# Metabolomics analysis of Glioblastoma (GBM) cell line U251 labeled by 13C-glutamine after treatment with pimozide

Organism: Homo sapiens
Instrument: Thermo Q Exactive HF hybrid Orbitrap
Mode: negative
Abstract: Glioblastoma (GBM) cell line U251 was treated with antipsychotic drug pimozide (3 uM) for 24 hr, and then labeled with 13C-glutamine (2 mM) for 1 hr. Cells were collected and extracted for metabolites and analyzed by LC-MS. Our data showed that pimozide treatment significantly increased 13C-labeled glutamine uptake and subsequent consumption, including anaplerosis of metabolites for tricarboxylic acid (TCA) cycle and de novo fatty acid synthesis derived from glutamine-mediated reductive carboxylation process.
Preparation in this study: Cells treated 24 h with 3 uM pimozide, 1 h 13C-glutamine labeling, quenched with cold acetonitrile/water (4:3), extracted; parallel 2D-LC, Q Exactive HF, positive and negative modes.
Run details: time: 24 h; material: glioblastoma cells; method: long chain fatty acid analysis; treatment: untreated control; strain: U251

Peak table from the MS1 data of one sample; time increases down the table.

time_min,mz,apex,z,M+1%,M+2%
15.17,680.453,8.2e4,-,-,-
15.17,739.406,8.1e4,-,-,-
15.17,537.488,1.6e5,-,-,-
15.17,395.262,1.6e5,-,-,-
15.17,667.490,1.6e5,-,-,-
15.17,252.993,9.7e4,-,-,-
15.17,347.227,1.1e5,-,-,-
15.17,366.227,1.1e5,-,-,-
15.17,788.548,1.1e5,-,-,-
15.17,689.483,2.6e5,-,-,-
15.17,273.017,1.8e5,-,-,-
15.17,653.473,1.2e5,-,-,-
15.18,305.227,1.5e5,-,-,-
15.18,647.431,1.8e5,-,-,-
15.18,735.468,1.0e5,-,-,-
15.18,325.257,8.8e4,-,-,-
15.18,287.013,8.6e4,-,-,-
15.18,400.148,2.2e5,1,23,46
15.18,561.380,1.7e5,-,-,-
15.18,679.447,1.2e5,-,-,-
15.18,347.258,1.1e5,-,-,-
15.18,769.444,3.3e5,1,51,-
15.18,379.180,2.0e5,-,-,-
15.18,445.254,1.6e5,-,-,-
15.18,245.103,1.1e5,-,-,-
15.19,324.255,4.6e5,-,-,-
15.19,317.226,3.5e5,-,-,-
15.19,646.428,3.3e5,-,-,-
15.19,287.269,2.5e5,-,-,-
15.19,319.223,1.2e5,-,-,-
15.19,235.002,1.1e5,-,-,-
15.19,562.387,1.9e5,-,-,-
15.20,716.508,9.7e4,-,-,-
15.20,305.023,1.4e5,-,-,-
15.20,690.484,1.3e5,-,-,-
15.20,337.276,1.4e5,-,-,-
15.20,763.406,1.2e5,-,-,-
15.21,786.533,1.5e5,-,-,-
15.21,543.280,1.4e5,-,-,-
15.21,517.283,1.1e5,-,-,-
15.21,421.167,8.4e4,-,-,-
15.21,613.397,3.6e5,1,39,-
15.21,480.353,1.9e5,1,49,-
15.21,441.359,1.8e5,-,-,-
15.21,333.018,9.0e4,-,-,-
15.21,465.014,8.9e4,-,-,-
15.21,307.265,8.2e4,-,-,-
15.21,291.007,2.1e5,-,-,-
15.21,461.369,2.1e5,-,-,-
15.21,405.018,9.7e4,-,-,-
15.21,479.385,2.0e5,-,-,-
15.21,241.011,2.0e5,-,-,-
15.21,308.998,1.4e5,-,-,-
15.22,307.001,9.1e4,-,-,-
15.22,223.020,9.9e4,-,-,-
15.23,261.223,3.7e5,1,24,-
15.23,650.441,3.4e5,1,41,-
15.24,664.457,2.2e5,1,31,-
15.24,641.566,1.2e5,-,-,-
15.24,289.011,9.4e4,-,-,-
15.24,223.001,8.4e4,-,-,-
15.24,457.369,7.9e4,1,25,-
15.25,353.307,1.4e5,1,25,-
15.25,395.274,1.0e5,-,-,-
15.26,400.307,4.4e5,1,27,-
15.26,393.278,3.6e5,1,28,37
15.26,499.364,3.1e5,1,33,-
15.26,457.228,1.2e5,1,44,-
15.26,371.281,8.5e4,-,-,-
15.26,373.297,1.1e5,1,19,-
15.27,562.414,9.4e4,1,44,-
15.27,705.522,4.4e5,1,43,14
15.27,692.509,3.5e5,1,29,-
15.27,689.575,3.3e5,1,46,13
15.27,627.559,1.4e5,-,-,-
15.27,387.313,1.3e5,1,15,-
15.27,335.226,8.8e4,-,-,-
15.28,613.525,1.1e5,-,-,-
15.28,483.224,1.1e5,-,-,-
15.28,334.274,1.1e5,-,-,-
15.28,400.256,1.2e5,-,-,-
15.29,413.268,3.5e5,1,28,-
15.29,377.270,3.2e5,1,27,-
15.29,431.191,2.9e5,1,36,-
15.29,469.348,8.3e4,1,24,-
15.29,218.989,8.0e4,-,-,-
15.29,663.538,2.0e5,1,52,-
15.29,685.521,8.5e4,-,-,-
15.29,450.322,1.3e5,1,38,-
15.29,264.992,9.3e4,-,-,-
15.30,399.252,4.8e5,-,-,-
15.30,428.317,1.2e5,-,-,-
15.30,739.590,8.9e4,-,-,-
15.30,339.254,8.3e4,-,-,-
15.30,443.296,8.3e4,-,-,-
15.30,293.249,4.5e5,1,23,-
15.30,315.255,3.2e5,-,-,-
15.30,337.237,1.4e5,-,-,-
15.31,351.252,1.2e5,1,28,-
15.31,283.265,1.0e5,-,-,-
15.32,341.270,1.3e5,1,28,-
15.33,764.510,7.8e4,-,-,-
15.33,234.975,8.7e4,-,-,-
15.34,421.264,2.1e5,1,24,-
15.35,613.398,4.5e5,1,37,9
15.35,499.364,4.0e5,1,29,-
15.35,358.995,9.2e4,-,-,-
15.36,381.174,9.2e4,1,34,-
15.36,283.253,2.6e5,-,-,-
15.36,484.303,1.8e5,-,-,-
15.37,299.259,2.8e5,1,20,-
15.38,461.349,4.0e5,1,30,-
15.38,475.365,2.6e5,1,30,-
15.38,624.463,1.7e5,1,38,-
15.38,365.237,2.2e5,1,22,-
15.38,611.451,1.3e5,1,22,-
15.39,610.447,3.5e5,-,-,-
15.39,700.522,8.6e4,-,-,-
15.40,694.514,5.7e5,1,41,-
15.40,429.323,1.3e5,1,29,-
15.40,394.333,7.8e4,-,-,-
15.40,443.341,1.3e5,-,-,-
15.41,441.338,1.4e5,-,-,-
15.41,380.318,9.2e4,-,-,-
15.43,327.290,1.5e5,1,26,-
15.45,284.268,1.7e5,-,-,-
15.45,373.297,8.0e4,-,-,-
15.46,387.312,9.5e4,-,-,-
15.46,684.307,1.9e5,1,18,-
15.47,391.268,2.2e5,1,32,-
15.47,725.325,1.5e5,-,-,-
15.47,520.377,7.8e4,-,-,-
15.48,679.302,3.5e5,1,26,-
15.48,671.268,3.5e5,1,38,-
15.48,755.233,1.1e5,-,-,-
15.48,363.252,8.6e4,-,-,-
15.48,673.268,1.4e5,-,-,-
15.48,353.307,1.1e5,1,27,-
15.49,337.236,3.6e5,1,24,-
15.49,608.430,1.3e5,1,44,10
15.49,561.487,9.9e4,1,42,-
15.49,352.256,8.5e4,-,-,-
15.49,641.428,9.0e4,1,40,-
15.49,539.504,2.4e5,1,35,-
15.49,455.374,9.6e4,-,-,-
15.49,624.206,8.2e4,1,19,-
15.50,351.252,3.7e5,-,-,-
15.50,473.282,2.6e5,1,33,-
15.50,369.173,1.3e5,1,30,-
15.50,327.254,5.0e5,1,22,-
15.50,770.447,9.1e4,-,-,-
15.50,419.238,7.8e4,-,-,-
15.51,527.326,3.1e5,1,28,-
15.51,769.445,1.9e5,-,-,-
15.51,297.244,7.8e4,-,-,-
15.53,763.565,1.2e5,1,38,-
15.55,405.265,4.4e5,1,28,-
15.56,353.270,2.9e5,1,25,-
15.56,375.252,1.5e5,1,25,-
15.56,309.271,3.4e5,1,14,13
15.56,636.463,1.1e5,1,44,-
15.58,497.325,9.4e4,1,45,-
15.58,443.338,2.6e5,1,31,10
15.58,432.348,1.1e5,-,-,-
15.59,433.352,9.6e4,-,-,-
15.60,690.474,1.3e5,1,40,-
15.60,627.413,1.1e5,-,-,-
15.60,676.459,2.6e5,1,40,18
15.60,785.510,8.4e4,-,-,-
15.61,766.527,1.6e5,-,-,-
15.61,789.453,1.1e5,1,48,-
15.61,799.524,8.0e4,-,-,-
15.61,569.370,8.0e4,1,37,-
15.61,425.364,1.5e5,-,-,-
15.64,571.352,1.4e5,1,34,-
15.65,353.270,3.8e5,1,24,-
15.65,375.252,2.4e5,1,24,-
15.65,389.268,1.7e5,1,25,-
15.65,615.537,9.4e4,1,45,-
15.66,415.322,3.5e5,1,29,-
15.70,627.413,1.1e5,1,44,-
15.71,790.526,1.3e5,-,-,-
15.71,479.374,1.0e5,1,29,-
15.72,615.380,9.5e4,-,-,-
15.72,325.275,3.5e5,1,22,-
15.72,399.253,8.2e4,1,27,-
15.73,341.270,1.9e5,1,23,-
15.73,485.349,1.5e5,1,35,-
15.73,541.270,1.0e5,-,-,-
15.74,354.310,1.1e5,1,38,-
15.75,353.307,4.4e5,-,-,-
15.75,397.333,2.6e5,1,27,-
15.75,525.380,1.7e5,1,34,-
15.76,664.458,1.1e5,1,39,-
15.78,427.235,4.1e5,1,32,11
15.78,441.250,2.2e5,1,34,10
15.79,714.472,1.0e5,1,40,-
15.81,438.396,1.1e5,1,27,-
15.82,425.268,1.2e5,-,-,-
15.82,697.434,9.3e4,1,52,-
15.82,439.283,8.1e4,1,32,-
15.83,353.270,1.1e5,-,-,-
15.84,479.337,9.1e4,-,-,-
15.84,375.252,9.0e4,1,25,-
15.84,403.263,8.5e4,1,36,-
15.86,463.343,1.0e5,1,33,-
15.87,477.359,1.2e5,1,35,-
15.87,787.532,8.3e4,-,-,-
15.87,479.374,1.5e5,-,-,-
15.88,719.537,3.2e5,1,45,-
15.89,763.565,4.8e5,1,45,14
15.89,777.580,2.4e5,1,49,-
15.90,395.354,1.5e5,1,28,-
15.90,355.286,1.2e5,1,23,-
15.90,227.166,8.2e4,-,-,-
15.92,641.429,1.2e5,1,39,-
15.94,369.302,1.4e5,1,25,-
15.95,424.380,1.1e5,1,26,-
15.95,778.519,1.0e5,1,46,22
15.96,375.267,1.1e5,1,24,-
15.97,792.542,3.7e5,1,48,-
15.98,196.026,1.6e5,-,-,-
15.98,389.328,3.7e5,1,25,-
15.99,763.566,1.2e5,-,-,-
15.99,365.268,9.0e4,-,-,-
16.00,355.286,4.6e5,1,25,-
16.00,334.284,3.6e5,1,18,-
16.00,717.522,2.9e5,1,43,-
16.00,731.538,1.4e5,1,43,18
16.00,409.263,1.3e5,1,28,-
16.00,343.286,9.1e4,1,24,-
16.00,309.281,7.8e4,1,27,-
16.01,345.280,3.1e5,1,26,6
16.05,463.343,1.5e5,1,33,-
16.06,477.359,1.1e5,1,35,-
16.10,310.275,3.0e5,1,22,-
16.11,766.527,3.4e5,1,48,17
16.11,383.295,1.4e5,1,29,-
16.11,227.165,1.3e5,1,17,-
16.11,780.543,1.8e5,1,47,-
16.11,243.160,8.1e4,-,-,-
16.12,689.550,1.3e5,1,61,-
16.12,337.293,1.5e5,1,11,24
16.13,667.568,5.6e5,1,48,18
16.13,415.283,4.4e5,1,25,-
16.13,402.271,1.5e5,1,29,-
16.13,735.533,1.7e5,1,45,-
16.13,749.548,9.7e4,1,49,-
16.14,675.596,1.5e5,1,54,14
16.15,433.206,2.7e5,1,36,-
16.15,369.258,1.9e5,-,-,-
16.15,639.535,1.8e5,1,42,-
16.15,269.004,9.5e4,-,-,-
16.15,728.519,9.0e4,-,-,-
16.15,349.274,8.5e4,-,-,-
16.15,384.313,1.1e5,-,-,-
16.15,701.497,1.0e5,-,-,-
16.15,442.235,8.8e4,-,-,-
16.16,466.232,9.8e4,-,-,-
16.16,202.996,9.6e4,-,-,-
16.16,467.229,4.5e5,1,31,-
16.16,441.232,3.3e5,-,-,-
16.16,391.253,3.1e5,-,-,-
16.16,267.009,1.3e5,-,-,-
16.16,231.088,9.7e4,-,-,-
16.16,351.009,9.6e4,-,-,-
16.16,252.993,8.7e4,-,-,-
16.16,249.019,8.3e4,-,-,-
16.16,331.021,8.2e4,-,-,-
16.17,545.384,1.4e5,-,-,-
16.17,504.406,1.3e5,-,-,-
16.17,431.227,1.1e5,-,-,-
16.17,299.015,1.2e5,-,-,-
16.17,382.197,8.7e4,-,-,-
16.17,392.256,9.3e4,-,-,-
16.18,216.854,1.2e5,-,-,-
16.18,245.103,1.6e5,-,-,-
16.18,641.573,1.2e5,-,-,-
16.18,359.172,1.1e5,-,-,-
16.18,488.338,8.6e4,-,-,-
16.18,657.506,8.2e4,-,-,-
16.18,361.287,2.1e5,-,-,-
16.18,265.148,1.9e5,-,-,-
16.18,352.256,4.0e5,-,-,-
16.18,437.258,2.3e5,-,-,-
16.18,321.238,2.1e5,-,-,-
16.18,430.333,2.1e5,-,-,-
16.18,411.225,1.7e5,-,-,-
16.18,652.463,1.0e5,1,50,-
16.18,647.433,9.9e4,-,-,-
16.18,331.139,9.6e4,-,-,-
16.18,339.201,9.5e4,-,-,-
16.18,417.211,8.8e4,-,-,-
16.19,381.196,4.8e5,-,-,-
16.19,186.114,3.1e5,-,-,-
16.19,325.185,2.8e5,-,-,-
16.19,311.169,1.6e5,-,-,-
16.19,341.270,1.5e5,-,-,-
16.19,671.521,1.5e5,-,-,-
16.19,353.197,1.4e5,-,-,-
16.19,349.013,8.7e4,-,-,-
16.19,343.286,2.1e5,-,-,-
16.19,433.254,2.0e5,-,-,-
16.19,447.272,1.6e5,-,-,-
16.19,683.479,1.3e5,-,-,-
16.19,273.098,1.2e5,-,-,-
16.19,726.547,1.0e5,-,-,-
16.19,650.459,5.7e5,1,52,-
16.19,711.528,2.7e5,-,-,-
16.19,293.176,1.7e5,-,-,-
16.19,605.551,1.2e5,-,-,-
16.19,366.271,4.9e5,1,12,-
16.19,386.193,1.2e5,-,-,-
16.19,247.001,1.1e5,-,-,-
16.19,439.379,1.1e5,-,-,-
16.20,402.164,2.4e5,1,40,-
16.20,235.003,1.2e5,-,-,-
16.20,320.245,1.2e5,-,-,-
16.20,287.113,1.0e5,-,-,-
16.20,248.582,1.0e5,-,-,-
16.20,287.277,1.4e5,-,-,-
16.20,459.226,1.0e5,-,-,-
16.20,725.544,2.1e5,-,-,-
16.20,404.162,1.1e5,-,-,-
16.20,257.103,1.1e5,-,-,-
16.20,345.155,1.1e5,-,-,-
16.20,259.118,9.3e4,-,-,-
16.20,317.006,9.2e4,-,-,-
16.20,745.550,8.5e4,-,-,-
16.20,427.197,8.4e4,-,-,-
16.21,597.401,9.1e4,-,-,-
16.21,315.146,8.1e4,-,-,-
16.21,243.088,8.7e4,-,-,-
16.21,349.273,9.7e4,-,-,-
16.21,224.998,7.9e4,-,-,-
16.22,355.286,1.2e5,-,-,-
16.22,731.536,7.8e4,-,-,-
16.22,273.134,1.0e5,-,-,-
16.22,368.242,8.7e4,-,-,-
16.22,701.499,1.3e5,1,46,24
16.22,728.518,1.3e5,1,46,-
16.22,379.322,1.2e5,-,-,-
16.22,712.533,1.1e5,-,-,-
16.22,495.369,8.4e4,-,-,-
16.23,655.443,4.0e5,1,40,-
16.23,786.532,9.8e4,-,-,-
16.23,256.237,9.3e4,-,-,-
16.23,241.108,9.0e4,-,-,-
16.23,405.019,8.4e4,-,-,-
16.23,451.380,1.4e5,-,-,-
16.24,452.412,4.0e5,1,29,-
16.24,299.187,1.3e5,-,-,-
16.24,760.515,8.4e4,1,55,-
16.25,315.181,1.4e5,-,-,-
16.26,438.395,3.4e5,1,28,-
16.26,666.473,3.0e5,1,42,10
16.26,680.490,1.5e5,1,41,-
16.26,719.537,1.4e5,-,-,-
16.28,513.380,9.6e4,1,38,-
16.30,383.353,3.0e5,1,28,-
16.31,497.167,1.3e5,1,28,-
16.33,415.308,1.5e5,1,24,-
16.33,437.289,9.0e4,1,26,-
16.35,694.469,3.2e5,1,41,20
16.35,708.482,1.3e5,-,-,-
16.36,411.348,1.8e5,1,28,-
16.36,652.457,8.8e4,1,38,-
16.37,766.526,1.3e5,1,47,-
16.37,754.527,1.1e5,1,42,-
16.43,761.549,4.1e5,1,47,-
16.43,775.564,2.1e5,-,-,-
16.43,389.269,1.0e5,-,-,-
16.43,383.317,8.7e4,1,28,-
16.43,359.296,3.8e5,1,26,6
16.43,776.568,9.9e4,1,29,-
16.45,391.283,1.2e5,-,-,-
16.46,619.569,2.2e5,1,47,-
16.46,313.293,9.2e4,-,-,-
16.46,659.512,8.6e4,-,-,-
16.46,791.466,1.5e5,1,53,21
16.46,377.268,1.3e5,-,-,-
16.47,716.537,2.4e5,1,47,-
16.48,381.338,9.3e4,-,-,-
16.49,787.525,1.3e5,-,-,-
16.50,792.543,1.8e5,1,45,-
16.51,678.474,1.2e5,1,41,-
16.51,788.545,9.4e4,1,45,-
16.53,311.294,9.4e4,1,23,-
16.54,525.463,9.2e4,1,38,-
16.55,313.079,4.0e5,1,27,15
16.55,581.141,2.8e5,1,51,38
16.55,223.030,2.0e5,-,-,-
16.55,240.060,1.7e5,-,-,-
16.55,691.443,9.2e4,1,25,-
16.55,241.057,9.3e4,-,-,-
16.57,311.287,1.2e5,1,18,19
16.58,497.167,8.4e4,-,-,-
16.59,794.556,8.6e4,-,-,-
16.60,347.296,1.4e5,1,26,-
16.61,452.411,3.3e5,1,30,5
